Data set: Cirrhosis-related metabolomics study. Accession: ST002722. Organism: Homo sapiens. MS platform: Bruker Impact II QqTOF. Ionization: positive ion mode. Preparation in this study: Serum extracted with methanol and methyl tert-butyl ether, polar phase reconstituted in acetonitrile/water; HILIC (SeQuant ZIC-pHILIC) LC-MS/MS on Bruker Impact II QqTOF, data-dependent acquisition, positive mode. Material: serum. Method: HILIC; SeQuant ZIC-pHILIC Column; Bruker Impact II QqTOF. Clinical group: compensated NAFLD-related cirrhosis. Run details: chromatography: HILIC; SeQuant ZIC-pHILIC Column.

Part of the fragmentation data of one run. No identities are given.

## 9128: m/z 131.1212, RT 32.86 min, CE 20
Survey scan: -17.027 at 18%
strong (>30%): 86.100
medium (5-30%): 131.123

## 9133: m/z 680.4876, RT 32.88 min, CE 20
strong (>30%): 663.465 664.471
medium (5-30%): 607.405 665.474

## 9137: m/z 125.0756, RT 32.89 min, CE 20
strong (>30%): 125.075

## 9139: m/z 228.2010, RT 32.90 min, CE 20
strong (>30%): 67.057 69.073 81.073 83.090 95.090 109.106

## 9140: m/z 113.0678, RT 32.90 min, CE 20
strong (>30%): 70.069

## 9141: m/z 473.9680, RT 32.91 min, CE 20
strong (>30%): 464.970 473.966

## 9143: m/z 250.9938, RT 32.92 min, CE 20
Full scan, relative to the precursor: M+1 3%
strong (>30%): 196.972 223.983 241.994 250.994

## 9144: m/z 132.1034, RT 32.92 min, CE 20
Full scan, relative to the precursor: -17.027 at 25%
strong (>30%): 86.100

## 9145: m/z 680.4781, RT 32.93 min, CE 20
strong (>30%): 663.465 664.469
medium (5-30%): 607.401 665.470

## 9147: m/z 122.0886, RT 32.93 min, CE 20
strong (>30%): 84.047

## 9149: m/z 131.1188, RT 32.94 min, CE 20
strong (>30%): 86.100

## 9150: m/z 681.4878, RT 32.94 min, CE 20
strong (>30%): 663.463 664.472
medium (5-30%): 607.403 608.410 665.476

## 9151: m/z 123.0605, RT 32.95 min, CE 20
strong (>30%): 122.102

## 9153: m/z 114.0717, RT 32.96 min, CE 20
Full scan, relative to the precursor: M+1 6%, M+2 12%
strong (>30%): 114.071

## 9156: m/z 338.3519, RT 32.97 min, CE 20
strong (>30%): 90.059 338.349

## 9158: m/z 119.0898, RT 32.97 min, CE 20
strong (>30%): 72.084

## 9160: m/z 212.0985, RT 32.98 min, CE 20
strong (>30%): 212.102

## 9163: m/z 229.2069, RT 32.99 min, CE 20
strong (>30%): 67.058 81.074 95.089 109.105

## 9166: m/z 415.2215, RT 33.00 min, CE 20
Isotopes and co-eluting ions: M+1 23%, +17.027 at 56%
strong (>30%): 119.091

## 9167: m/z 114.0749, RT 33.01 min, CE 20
strong (>30%): 70.069 114.071

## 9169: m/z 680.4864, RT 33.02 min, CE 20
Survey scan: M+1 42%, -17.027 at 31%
strong (>30%): 663.465 664.467
medium (5-30%): 607.401 608.410 665.474

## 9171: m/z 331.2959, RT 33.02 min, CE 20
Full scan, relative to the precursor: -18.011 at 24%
strong (>30%): 91.059

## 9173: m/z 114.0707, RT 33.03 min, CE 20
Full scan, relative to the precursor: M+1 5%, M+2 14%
strong (>30%): 70.069 114.070

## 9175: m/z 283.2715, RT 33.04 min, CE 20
strong (>30%): 73.032

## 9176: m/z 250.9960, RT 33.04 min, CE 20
strong (>30%): 196.972 223.984 241.994 250.995

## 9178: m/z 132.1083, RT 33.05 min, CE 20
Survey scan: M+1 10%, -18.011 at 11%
strong (>30%): 86.100

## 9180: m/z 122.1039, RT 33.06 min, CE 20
strong (>30%): 122.101

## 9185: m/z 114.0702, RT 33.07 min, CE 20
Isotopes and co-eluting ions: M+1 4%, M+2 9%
strong (>30%): 70.068 114.071

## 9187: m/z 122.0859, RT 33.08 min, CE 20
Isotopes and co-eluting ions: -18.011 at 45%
strong (>30%): 122.101

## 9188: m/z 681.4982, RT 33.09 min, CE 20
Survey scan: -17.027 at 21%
strong (>30%): 663.465 664.470
medium (5-30%): 607.401 665.474
